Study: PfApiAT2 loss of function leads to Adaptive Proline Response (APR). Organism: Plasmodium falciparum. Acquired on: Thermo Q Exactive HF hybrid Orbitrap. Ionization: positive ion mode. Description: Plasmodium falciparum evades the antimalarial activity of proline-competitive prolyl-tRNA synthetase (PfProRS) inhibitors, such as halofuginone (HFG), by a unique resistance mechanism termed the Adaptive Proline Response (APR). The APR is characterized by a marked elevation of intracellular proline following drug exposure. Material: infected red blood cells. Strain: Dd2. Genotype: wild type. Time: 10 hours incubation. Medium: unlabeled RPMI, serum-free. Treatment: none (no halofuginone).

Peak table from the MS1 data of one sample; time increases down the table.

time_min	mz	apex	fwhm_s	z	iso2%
3.02	74.574	6.1e5	10	-	-
3.02	72.460	5.5e5	7	-	-
3.02	611.249	4.9e5	10	1	-
3.02	684.141	4.7e5	12	1	-
3.02	700.136	4.3e5	15	1	33
3.02	648.166	3.5e5	14	-	-
3.02	658.205	3.3e5	11	-	-
3.02	154.042	2.9e5	11	-	-
3.02	420.331	2.7e5	10	1	-
3.02	74.685	2.4e5	4	-	-
3.03	649.172	3.0e5	7	-	-
3.04	74.096	3.2e5	2	-	-
3.05	690.106	3.2e5	2	1	74
3.07	108.081	4.9e5	6	-	-
3.07	74.574	3.6e5	2	-	-
3.07	74.352	1.5e6	2	-	-
3.07	617.158	2.8e5	2	-	-
3.11	74.352	1.5e6	2	-	-
3.11	108.081	6.1e5	2	-	-
3.11	74.463	4.9e5	4	-	-
3.11	72.460	3.7e5	2	-	-
3.13	74.096	4.6e5	6	-	-
3.16	616.227	4.0e5	11	-	-
3.16	616.217	3.4e5	9	-	-
3.16	72.460	3.2e5	2	-	-
3.16	74.352	1.2e6	6	-	-
3.16	669.238	2.6e5	24	1	-
3.17	685.173	6.6e5	16	1	39
3.17	127.050	6.4e5	4	-	-
3.18	74.096	4.8e5	2	1	-
3.18	113.035	1.2e6	4	-	-
3.18	72.460	2.8e5	1	-	-
3.19	675.136	4.4e5	14	-	-
3.19	703.139	3.9e5	10	1	-
3.19	267.097	3.0e5	10	1	-
3.19	72.460	2.7e5	5	-	-
3.20	127.050	7.6e5	2	-	-
3.20	113.035	1.8e6	3	-	-
3.22	125.090	4.2e5	80	-	-
3.22	186.213	2.6e5	5	-	-
3.23	705.136	2.4e5	9	1	-
3.23	667.139	1.4e6	24	-	-
3.23	674.133	1.1e6	15	-	-
3.23	74.352	1.0e6	4	-	-
3.23	192.051	8.5e5	15	1	-
3.23	650.135	6.2e5	7	-	-
3.23	666.131	5.9e5	16	-	-
3.23	631.161	4.2e5	22	-	-
3.23	676.131	3.6e5	16	-	-
3.23	74.463	3.5e5	4	-	-
3.23	669.134	3.3e5	18	-	-
3.24	74.096	6.1e5	5	-	-
3.25	130.159	8.7e5	4	-	-
3.26	186.213	3.1e5	5	-	-
3.29	223.988	2.7e5	59	-	-
3.29	669.137	2.4e5	7	-	-
3.31	74.352	4.2e5	6	-	-
3.32	74.096	6.4e5	5	-	-
3.33	220.118	6.6e5	14	-	-
3.34	334.302	4.0e5	5	-	-
3.35	245.076	4.9e5	12	-	-
3.37	74.096	6.4e5	2	-	-
3.39	347.123	8.9e5	15	-	-
3.39	130.159	1.0e6	4	-	-
3.40	114.092	7.7e5	3	-	-
3.40	212.164	8.8e5	17	-	-
3.41	74.096	6.8e5	2	-	-
3.41	674.696	2.7e5	18	-	-
3.42	118.065	5.7e5	3	-	-
3.43	674.198	3.3e5	26	-	-
3.43	130.159	1.3e6	3	-	-
3.43	74.096	6.9e5	1	-	-
3.45	114.092	1.5e6	3	-	-
3.46	113.035	1.3e6	4	-	-
3.48	670.144	2.7e5	18	-	-
3.48	80.948	2.4e5	17	-	-
3.49	130.159	1.2e6	4	-	-
3.49	687.171	4.3e5	13	1	-
3.50	634.176	2.6e5	14	-	-
3.51	186.213	4.0e5	17	-	-
3.53	130.159	1.4e6	3	-	-
3.53	208.064	7.3e5	16	-	-
3.53	685.173	1.2e6	13	-	-
3.53	186.214	4.6e5	5	-	-
3.53	673.696	3.9e5	28	-	-
3.53	144.065	3.7e5	16	-	-
3.55	130.159	1.3e6	1	-	-
3.55	686.176	4.9e5	14	-	-
3.55	186.228	3.4e5	8	-	-
3.57	130.159	1.4e6	1	-	-
3.59	130.159	1.5e6	3	-	-
3.60	504.323	2.5e5	25	-	-
3.60	338.341	7.7e5	25	-	-
3.60	186.230	4.4e5	25	-	-
3.60	339.288	2.6e5	3	1	-
3.62	74.096	7.9e5	11	-	-
3.62	186.213	5.4e5	7	-	-
3.63	124.087	1.8e6	2	-	-
3.63	647.194	2.7e5	22	-	-
3.64	265.003	1.0e6	63	-	-
